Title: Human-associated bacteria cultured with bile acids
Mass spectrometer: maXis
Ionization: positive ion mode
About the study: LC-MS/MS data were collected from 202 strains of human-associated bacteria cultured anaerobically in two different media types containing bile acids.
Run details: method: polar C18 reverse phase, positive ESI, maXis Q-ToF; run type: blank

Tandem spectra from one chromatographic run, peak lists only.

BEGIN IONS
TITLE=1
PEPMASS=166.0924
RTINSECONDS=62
78.0424 5
78.9970 5
80.9459 7
83.9423 4
84.9608 100
93.0717 5
100.9521 5
102.9727 17
103.0556 40
104.0573 6
105.0463 4
108.0830 3
108.9412 5
116.9316 7
118.0463 5
120.0451 6
120.0826 39
121.0417 3
121.0904 5
139.9804 4
155.0368 4
164.0989 7
END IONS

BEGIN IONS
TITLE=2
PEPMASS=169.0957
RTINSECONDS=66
80.9457 5
82.0157 19
84.9614 100
98.9730 7
102.9704 24
110.9649 8
116.9650 11
136.9332 8
136.9635 11
145.0187 7
163.0751 14
END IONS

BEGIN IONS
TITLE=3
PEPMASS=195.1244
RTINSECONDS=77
78.0462 9
79.0581 9
83.9316 5
89.0584 5
96.9870 7
107.0516 28
108.0531 28
114.9706 6
131.9202 5
135.0453 100
135.8311 4
136.0487 11
149.0179 9
150.8962 7
154.0698 5
168.9246 13
169.1340 9
170.0218 4
172.9610 7
178.0294 7
179.1038 5
192.9478 8
END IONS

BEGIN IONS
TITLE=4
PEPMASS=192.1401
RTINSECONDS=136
82.9361 5
84.8826 5
84.9623 5
98.9563 6
105.0715 23
107.0485 35
116.9654 6
120.0845 7
133.0658 5
135.0460 100
142.9738 5
164.9239 8
175.0541 4
184.9587 5
186.9319 8
END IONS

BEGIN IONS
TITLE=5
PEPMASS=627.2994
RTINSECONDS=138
86.0963 11
183.0972 16
197.0993 10
199.0243 15
322.0522 13
353.1379 14
364.9289 10
425.0264 13
429.1882 10
466.2234 10
467.1449 12
467.8781 18
476.8948 13
496.2452 13
496.7072 11
506.6652 10
506.7172 13
535.2025 13
542.8604 11
623.0182 16
623.0518 12
624.0316 100
END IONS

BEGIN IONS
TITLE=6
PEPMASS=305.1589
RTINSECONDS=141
84.9623 6
85.9620 8
102.9707 5
109.0781 7
206.9273 9
217.9237 9
220.9046 9
227.8829 5
236.8440 16
245.8524 9
251.9721 11
262.9253 6
281.9138 9
305.1591 100
END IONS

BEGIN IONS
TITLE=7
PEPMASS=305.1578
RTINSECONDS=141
81.0714 11
84.0841 55
84.9591 11
115.0517 8
130.1065 10
162.9021 15
165.0155 9
203.1008 7
207.9555 13
211.0390 10
213.8852 7
224.8976 11
240.8370 15
245.8938 9
253.9290 8
254.8991 11
265.1326 9
268.1802 8
269.1521 11
277.0227 8
278.9746 8
305.1566 100
END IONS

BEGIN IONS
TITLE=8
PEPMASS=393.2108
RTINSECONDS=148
84.0835 9
131.9337 10
141.0654 8
153.1028 7
165.0206 6
170.9544 7
190.0037 7
200.1372 6
214.9191 7
222.0065 6
248.0340 6
261.1494 7
262.8372 9
272.8985 8
274.9057 6
274.9635 8
308.8722 7
312.8794 8
329.9920 6
345.9628 7
348.1841 8
393.2062 100
END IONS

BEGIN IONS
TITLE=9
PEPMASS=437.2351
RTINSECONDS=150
87.0998 11
111.9679 9
167.0794 8
190.9175 7
194.9404 8
195.0254 10
206.9290 19
212.8686 13
226.9575 8
254.8128 8
265.1585 10
269.3159 12
274.8738 12
285.1795 13
285.8830 12
312.6701 12
350.2703 16
352.8738 9
353.7959 10
380.8641 15
406.9046 9
437.2337 100
END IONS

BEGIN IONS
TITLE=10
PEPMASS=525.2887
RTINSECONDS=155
98.9880 10
111.0675 7
127.0866 7
188.1037 10
252.9419 7
256.1421 10
264.1123 7
268.0692 6
286.8512 8
308.8858 9
329.0127 8
333.8805 10
336.0106 7
352.0222 7
371.3732 9
372.8096 10
384.8786 7
408.8550 10
415.6599 7
454.8033 9
485.1946 14
525.2875 100
END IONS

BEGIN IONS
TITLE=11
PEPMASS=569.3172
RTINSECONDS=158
93.0456 6
174.0279 6
214.0064 5
264.8690 11
278.1514 6
294.6846 7
301.9250 10
326.1607 6
329.1911 8
337.1652 9
368.8789 5
372.8720 6
399.1966 5
404.2098 8
416.8284 6
421.2952 9
429.1040 6
439.2813 6
493.2428 8
524.3239 9
562.1334 6
569.3142 100
END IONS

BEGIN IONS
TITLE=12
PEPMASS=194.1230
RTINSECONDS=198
77.0384 4
81.0528 6
84.9620 4
105.0719 5
107.0495 45
108.0535 16
109.0644 6
109.9023 4
125.0828 5
126.9275 7
132.9689 5
132.9915 7
135.0459 100
136.0453 8
172.0289 4
END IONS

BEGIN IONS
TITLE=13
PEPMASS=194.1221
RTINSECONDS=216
83.9291 4
99.0021 6
105.0669 5
107.0509 73
113.0766 8
135.0454 100
135.0786 3
152.9509 5
154.9964 6
159.9823 7
166.0108 7
168.9207 6
175.0338 3
184.9832 7
190.9624 5
END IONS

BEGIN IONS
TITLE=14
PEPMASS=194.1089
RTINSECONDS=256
84.9606 15
98.0624 5
105.0715 7
107.0489 40
125.9396 9
130.1323 7
133.0763 8
134.9411 9
135.0441 100
139.0666 11
151.9459 4
155.0798 9
END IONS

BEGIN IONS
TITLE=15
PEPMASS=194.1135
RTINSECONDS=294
92.9050 5
98.0565 6
107.0503 66
134.0963 4
135.0459 100
136.0489 10
149.1089 5
END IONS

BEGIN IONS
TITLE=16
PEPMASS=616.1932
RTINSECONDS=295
80.9507 19
166.9353 11
211.0127 16
214.9201 18
226.9532 16
228.9101 18
247.9415 16
249.9197 13
278.8925 15
302.9290 13
329.9532 11
350.8380 12
376.2050 19
393.9716 34
413.9667 13
490.9351 13
498.1511 13
527.1545 11
540.0007 20
557.1588 100
573.1419 14
614.1761 16
END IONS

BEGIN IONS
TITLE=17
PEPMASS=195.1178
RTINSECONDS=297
79.0561 15
83.9318 7
84.9623 7
90.0302 6
91.0577 9
93.1089 6
95.0474 7
105.0441 7
105.0760 9
107.0503 78
108.0566 6
113.9418 4
114.9199 5
119.9338 8
134.9390 6
135.0453 100
136.0486 13
150.9404 12
155.0045 9
165.0654 5
191.0697 5
195.1163 9
END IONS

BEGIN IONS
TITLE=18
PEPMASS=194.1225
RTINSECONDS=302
79.0556 7
80.0477 9
98.0646 11
100.0781 6
107.0504 60
120.9843 7
135.0437 100
136.0483 22
137.0501 5
137.1091 9
166.0969 4
170.9246 6
END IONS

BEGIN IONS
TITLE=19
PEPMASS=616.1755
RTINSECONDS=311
132.9665 4
160.9128 6
243.0900 4
244.0270 6
269.9394 6
276.9354 4
307.9589 6
326.8876 5
393.9768 6
413.9807 8
477.9746 6
499.1494 5
526.1412 5
543.1407 7
552.3045 4
555.1843 5
557.1664 57
558.1744 19
572.1472 5
584.6701 5
614.1729 17
616.1777 100
END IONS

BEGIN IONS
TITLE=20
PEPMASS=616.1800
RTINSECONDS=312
87.0648 4
248.9190 5
288.1274 6
314.8793 5
336.9524 5
356.8774 5
388.8099 5
388.8908 4
391.9792 5
418.8412 5
455.1151 5
455.9839 6
505.1455 4
529.1821 6
555.1658 11
557.1629 81
558.1723 43
559.1553 9
573.1760 6
576.6486 5
614.1810 19
616.1786 100
END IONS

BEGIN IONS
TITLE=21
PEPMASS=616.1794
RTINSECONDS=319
90.9799 3
140.9123 3
158.9656 2
326.9009 4
334.8808 3
362.8848 3
375.9645 2
384.8776 3
396.8729 3
456.0025 3
458.8717 3
483.8529 3
496.1577 4
540.0248 3
555.1662 9
557.1641 71
558.1638 29
559.1760 4
572.1472 3
598.1779 5
614.1758 4
616.1777 100
END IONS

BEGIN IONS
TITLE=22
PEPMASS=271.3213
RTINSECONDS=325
85.1042 8
86.1068 10
102.1272 20
156.9366 7
172.0672 5
184.2077 47
186.1038 10
186.2219 100
187.2222 14
189.0508 5
193.0868 7
201.8642 8
206.9294 6
232.9299 7
252.2006 5
261.1593 10
271.3180 84
END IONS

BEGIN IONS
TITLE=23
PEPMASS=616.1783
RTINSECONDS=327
90.9778 4
175.0350 3
298.9395 3
343.9444 3
414.9662 2
437.1952 4
450.8850 2
478.0214 3
496.8639 3
499.1546 6
538.0197 4
540.0220 3
543.1472 4
555.1678 4
556.1835 2
556.7140 3
557.1630 52
557.8903 3
558.1716 16
577.5310 3
614.1890 8
616.1747 100
END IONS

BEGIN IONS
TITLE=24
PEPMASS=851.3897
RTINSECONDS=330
82.9447 11
137.1427 17
163.0367 13
172.1134 12
238.9258 16
251.1404 11
256.1300 13
296.9781 12
336.8642 12
378.9172 11
388.8736 12
437.1901 100
438.1887 31
454.1865 13
464.8384 11
486.8302 11
624.8148 11
644.0473 12
647.8122 10
690.6594 10
748.1036 13
786.7513 10
END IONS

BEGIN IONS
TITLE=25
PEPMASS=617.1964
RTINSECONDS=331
75.0121 9
188.0101 8
270.9798 7
301.1549 8
331.9483 12
351.9617 9
393.9639 8
395.9709 13
455.9860 19
475.9989 16
477.9987 11
540.0053 41
543.1704 8
557.1597 100
558.0090 8
558.0934 7
558.1653 41
559.1692 15
572.1181 7
573.1539 8
614.1719 13
615.1693 10
END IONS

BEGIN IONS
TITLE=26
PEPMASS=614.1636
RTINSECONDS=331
134.9995 5
178.9382 5
180.9146 6
276.9165 5
282.9721 6
301.9849 8
302.9128 5
418.4158 5
420.8206 7
487.4173 5
498.1718 6
498.3338 4
521.2813 7
526.8591 4
527.1517 6
542.2679 5
557.1638 100
557.8594 5
558.1581 44
559.1680 7
572.1541 15
614.1722 17
END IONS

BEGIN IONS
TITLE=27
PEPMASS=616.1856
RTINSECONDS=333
80.9466 4
90.9754 4
125.0964 3
249.9642 3
252.9429 3
274.8956 3
302.2838 3
309.9543 3
354.9575 3
366.8730 3
438.2296 3
482.9928 3
498.1556 4
540.0051 3
547.0147 3
555.1633 3
557.1633 68
558.1700 25
559.1807 5
572.1576 5
614.1851 12
616.1768 100
END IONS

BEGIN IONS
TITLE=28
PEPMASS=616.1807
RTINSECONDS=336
158.9598 3
275.9027 4
284.9344 3
307.9513 3
350.8426 3
351.9674 3
358.8966 3
406.8667 3
471.1303 4
498.1463 9
499.1420 5
540.0073 3
555.1701 4
557.1647 73
558.1031 4
558.1665 26
559.1653 6
572.0704 3
572.1501 6
599.1569 3
614.1731 11
616.1764 100
END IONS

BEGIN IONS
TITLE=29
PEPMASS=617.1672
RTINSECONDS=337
90.9791 6
135.0151 5
262.9229 9
289.9490 7
391.9806 5
393.9776 10
413.9803 6
455.9808 6
475.9912 10
477.9867 11
498.1489 6
499.1521 5
513.1656 4
540.0067 45
557.1617 100
558.0192 13
558.1127 7
558.1647 33
559.1620 5
572.1451 8
573.1488 6
614.1628 5
END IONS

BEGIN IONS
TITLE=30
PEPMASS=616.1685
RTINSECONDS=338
90.9780 3
128.9574 5
187.9528 4
250.9435 3
268.8788 3
273.1441 3
362.8720 4
419.0336 3
494.0077 3
498.1534 8
499.1588 5
521.1032 3
544.1589 5
556.1706 5
557.1632 76
558.1658 17
559.1778 5
560.1731 6
572.1595 7
573.1575 6
614.1750 11
616.1771 100
END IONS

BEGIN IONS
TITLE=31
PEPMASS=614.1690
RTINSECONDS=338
133.0218 4
133.9847 6
158.9645 6
208.9770 5
220.8719 5
278.9813 6
308.8905 5
382.8338 4
470.7906 7
498.1390 6
528.1494 4
543.1500 5
544.1481 4
546.0785 5
549.2578 5
555.1598 11
555.7273 5
556.1667 6
557.1646 100
558.1711 50
572.1492 17
573.1537 5
END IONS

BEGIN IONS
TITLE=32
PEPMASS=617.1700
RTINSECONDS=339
165.9423 7
194.9358 6
199.1148 7
208.9646 7
212.1022 6
287.9540 6
289.9439 7
351.9619 11
455.9873 12
475.9810 7
477.9869 7
493.9970 7
498.1576 8
540.0076 27
554.1614 7
555.1782 10
556.1777 6
557.1647 100
558.1686 36
572.1479 11
586.1700 7
614.1804 10
END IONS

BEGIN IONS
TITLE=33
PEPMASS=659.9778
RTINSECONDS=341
80.9503 8
136.0823 8
168.9364 11
173.9574 9
192.9934 8
216.9442 8
220.9342 8
227.1292 8
252.9927 8
261.1618 10
262.9307 9
342.8999 9
436.8777 11
437.1855 15
482.9601 9
493.2715 9
534.8016 8
540.7651 9
566.7980 9
616.1754 100
617.1865 28
618.1955 20
END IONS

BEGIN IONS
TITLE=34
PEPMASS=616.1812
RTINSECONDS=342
118.0087 4
202.9915 4
211.0375 7
226.9472 4
262.9274 6
263.9333 4
310.9366 5
498.1476 10
539.1703 4
540.0028 7
543.1346 6
554.1429 4
556.1740 5
557.1646 100
558.1625 35
559.1627 7
572.1840 7
573.1521 4
586.1652 5
602.8376 4
614.1675 14
616.1722 97
END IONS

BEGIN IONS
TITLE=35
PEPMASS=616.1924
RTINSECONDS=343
80.9478 5
128.9525 9
158.9510 4
200.9532 6
251.9320 7
317.7253 5
437.1656 5
443.9246 4
484.1367 5
498.1475 5
499.1559 4
536.8089 7
543.1499 4
543.2308 6
555.1644 9
557.1644 100
558.1753 21
559.1832 19
570.1820 5
572.1490 26
573.1520 10
614.1666 10
END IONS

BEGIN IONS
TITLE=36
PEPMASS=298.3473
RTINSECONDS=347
84.9640 12
91.9798 9
93.0722 6
116.0492 7
140.9235 9
159.9659 9
184.2112 8
186.2247 56
186.9244 10
189.9588 9
206.0408 7
221.9823 9
250.9470 8
256.1063 7
259.0515 8
282.2806 7
298.3508 100
END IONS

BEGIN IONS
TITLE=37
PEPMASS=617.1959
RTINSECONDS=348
90.9792 9
128.9550 10
186.1313 7
329.9601 7
353.9579 9
358.8587 6
384.8333 6
393.9785 8
455.9965 10
475.9969 12
477.9894 7
498.1602 6
540.0068 58
556.1730 8
557.1626 100
558.0215 18
558.1624 21
559.1718 7
572.1603 17
573.1608 16
614.1661 13
615.1664 11
END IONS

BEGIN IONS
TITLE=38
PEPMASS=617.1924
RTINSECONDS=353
128.9547 9
278.9101 9
289.9433 6
331.9639 9
371.9686 9
384.8275 5
393.9613 8
413.9720 6
415.9734 7
455.9838 6
475.9990 9
477.9915 11
540.0082 40
555.1646 7
556.1564 6
557.1648 100
558.0159 5
558.1619 27
559.1707 16
572.1608 14
614.1833 17
615.1776 17
END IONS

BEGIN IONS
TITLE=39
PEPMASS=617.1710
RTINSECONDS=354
267.9455 6
289.9390 7
333.9389 6
353.9541 6
393.9696 7
394.9170 5
411.9836 7
455.9992 6
475.9742 6
477.9880 12
496.1509 7
498.1575 13
506.0382 5
540.0035 22
557.1627 100
558.0204 16
558.1658 43
559.1639 7
572.1674 11
573.1450 12
614.1616 14
615.1746 12
END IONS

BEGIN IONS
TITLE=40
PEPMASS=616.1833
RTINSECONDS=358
216.0156 3
253.1800 3
262.9279 3
346.9432 3
373.9659 3
400.8122 3
432.8712 3
477.9859 4
498.1445 9
540.0049 9
543.1477 5
555.1700 7
557.1618 66
557.9635 3
558.0193 3
558.1674 24
559.1656 5
572.1503 12
574.1542 3
578.2640 3
614.1717 4
616.1799 100
END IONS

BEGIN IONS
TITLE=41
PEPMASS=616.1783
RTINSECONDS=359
90.9778 2
208.0586 2
215.0039 2
216.9324 2
297.1437 2
342.9035 3
348.9847 2
349.9738 2
395.8489 2
423.9413 2
557.1689 48
557.9351 2
558.0078 2
558.1675 13
559.1748 2
564.8251 2
571.9567 2
572.1572 4
605.9041 2
614.1837 5
614.2266 3
616.1765 100
END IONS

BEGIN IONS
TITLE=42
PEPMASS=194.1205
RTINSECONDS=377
107.0507 46
120.0699 10
121.0727 11
125.0766 11
135.0443 100
137.1490 11
149.1099 6
176.0827 10
194.1185 9
END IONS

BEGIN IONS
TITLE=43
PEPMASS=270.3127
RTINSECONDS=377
106.0866 10
144.9278 7
148.0846 7
186.2262 34
187.2264 18
191.1795 8
253.0935 9
254.2500 5
270.3163 100
END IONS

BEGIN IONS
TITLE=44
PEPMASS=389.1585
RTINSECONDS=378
80.9517 10
91.0541 12
132.0189 10
172.0217 10
185.9812 11
211.0261 28
212.1640 8
227.0402 8
229.0380 100
247.0471 85
248.0513 8
269.0529 8
271.0322 9
287.0306 8
305.0624 15
306.0602 7
323.0708 48
324.0737 17
324.2214 8
325.0659 12
329.2098 10
331.2351 11
END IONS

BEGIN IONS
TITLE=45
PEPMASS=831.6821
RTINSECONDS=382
90.9795 15
125.0019 6
158.9617 7
172.1558 6
184.0754 100
185.0771 17
200.9540 13
216.9476 6
226.9530 5
264.9402 7
269.9461 5
287.0086 5
300.9034 5
326.9010 5
339.1503 7
348.8905 6
352.9137 5
420.9209 9
488.8983 8
556.8929 5
692.8575 6
702.1161 7
END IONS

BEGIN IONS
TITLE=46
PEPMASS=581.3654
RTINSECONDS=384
128.9543 22
148.9592 9
148.9805 10
163.1101 10
184.8839 8
185.0800 9
200.9531 11
216.9399 9
224.9187 8
227.0918 7
244.8710 12
296.3253 8
306.9053 8
312.0149 8
362.2410 9
377.2508 15
378.2357 11
420.7962 10
460.1415 9
545.8571 9
579.3248 9
581.3665 100
END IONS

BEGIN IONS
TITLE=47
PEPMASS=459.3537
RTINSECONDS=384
90.9748 9
184.8908 8
184.9866 10
185.8916 6
185.9657 6
200.9515 7
255.1264 5
274.9115 4
289.0936 6
375.2183 5
377.2666 8
392.1395 6
426.1540 6
438.2288 8
459.3529 100
END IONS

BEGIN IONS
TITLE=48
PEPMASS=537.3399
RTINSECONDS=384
80.9499 9
111.0435 5
111.0848 8
128.9527 11
184.1093 6
200.9524 34
218.9116 7
226.9495 4
264.0974 8
284.2950 6
317.2106 5
334.1997 5
336.9234 7
343.1385 3
349.1620 6
404.9687 5
457.1853 6
535.3691 3
537.3457 100
END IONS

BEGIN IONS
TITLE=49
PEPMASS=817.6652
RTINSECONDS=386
86.0965 7
92.9837 4
128.9517 5
158.9630 4
184.0739 100
185.0737 6
200.9543 12
226.9472 10
272.8833 4
294.9436 4
304.9686 4
311.1327 4
326.8998 5
333.9232 7
420.1837 4
420.9054 4
437.2012 6
457.1221 4
473.8172 6
547.1170 4
598.8756 6
678.8085 4
END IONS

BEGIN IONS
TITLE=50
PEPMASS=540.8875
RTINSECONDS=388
128.9581 7
158.9595 5
175.0316 7
184.8886 5
198.1839 7
200.9536 100
226.9562 11
273.0858 5
299.1035 6
311.2955 14
336.9413 14
359.2044 6
377.0782 5
389.1827 7
405.1854 5
473.3231 6
525.2619 6
537.3490 24
537.4341 7
538.3250 4
539.2303 6
539.2968 8
END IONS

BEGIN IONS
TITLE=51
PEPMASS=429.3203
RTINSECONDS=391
90.9776 27
95.0883 3
155.1084 3
158.9639 18
210.1889 3
218.2105 2
226.9532 13
311.2911 4
314.8998 3
317.1076 3
343.2244 3
371.2799 2
381.3068 4
415.1484 3
423.4355 2
423.7021 2
426.3356 4
429.3185 100
END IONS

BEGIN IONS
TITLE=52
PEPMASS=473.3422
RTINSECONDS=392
135.1198 4
200.0404 3
200.9546 28
209.0925 4
224.8843 4
227.2022 3
283.2654 2
357.2359 4
393.2584 3
414.2743 3
458.1493 2
459.3274 4
471.3282 3
473.3452 100
END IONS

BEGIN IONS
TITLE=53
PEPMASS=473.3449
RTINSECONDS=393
90.9750 2
135.0056 3
184.8890 3
200.9534 14
283.2671 3
314.1082 3
371.1868 3
413.0892 2
415.3110 3
427.3026 4
471.3242 5
473.3455 100
END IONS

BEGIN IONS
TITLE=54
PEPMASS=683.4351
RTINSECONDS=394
90.9760 7
158.9655 6
173.0569 8
216.9223 6
221.1185 7
285.0064 7
322.0171 6
345.2306 6
409.0409 6
411.1061 7
425.1751 7
484.8932 8
521.1419 12
522.1364 19
530.8936 7
539.1301 10
594.1776 25
624.1327 7
626.2803 9
658.1843 7
680.4854 10
683.4348 100
END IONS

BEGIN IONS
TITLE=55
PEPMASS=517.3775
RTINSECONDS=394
90.9773 100
128.9577 42
168.8973 44
174.9582 39
184.8851 63
218.9310 43
224.8795 47
233.1560 43
264.9307 37
283.2640 44
297.0443 33
323.3239 56
376.2574 36
470.0797 48
479.2815 68
515.1046 49
515.3633 83
END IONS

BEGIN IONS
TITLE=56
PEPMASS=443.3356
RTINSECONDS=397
112.0892 6
119.0837 12
128.9536 11
142.0626 6
142.9504 3
240.9140 6
262.8703 5
269.1818 6
288.8269 8
326.7676 5
343.2252 5
377.2496 16
440.4398 7
441.3095 22
443.3338 100
END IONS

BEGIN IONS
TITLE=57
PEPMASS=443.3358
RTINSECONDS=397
90.9739 3
149.0549 3
155.1031 3
184.8857 6
211.1394 3
212.1983 4
263.8629 2
311.2946 3
322.1494 3
327.2699 2
330.0326 2
385.2812 3
423.2681 3
423.2942 3
437.3873 2
440.9583 3
441.3097 8
443.3354 100
END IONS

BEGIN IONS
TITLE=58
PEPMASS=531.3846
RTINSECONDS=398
90.9774 9
184.8909 2
200.9559 16
303.1460 5
315.1799 4
411.3820 3
487.3555 4
497.3021 5
515.3495 4
529.3721 5
529.4692 4
531.3871 100
END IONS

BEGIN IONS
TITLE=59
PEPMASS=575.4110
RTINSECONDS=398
90.9789 5
140.9564 8
178.9817 7
184.8931 6
191.0243 4
200.9524 4
215.0633 5
238.9241 5
240.2342 5
252.2692 6
298.3145 6
336.1879 4
343.2245 4
347.7892 5
380.9682 5
438.2050 4
537.2172 4
538.3704 5
572.3063 3
572.3583 3
575.4156 100
END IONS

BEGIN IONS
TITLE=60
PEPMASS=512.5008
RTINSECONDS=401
102.0944 9
109.1061 8
128.9534 11
191.0360 6
228.2328 19
242.9604 7
255.2380 5
256.2644 100
257.2673 31
260.0246 5
262.8643 5
283.2634 88
284.2643 33
286.2668 5
299.9957 6
311.2971 9
313.1053 5
328.2428 5
447.3537 6
468.9851 5
510.3291 6
512.4979 55
END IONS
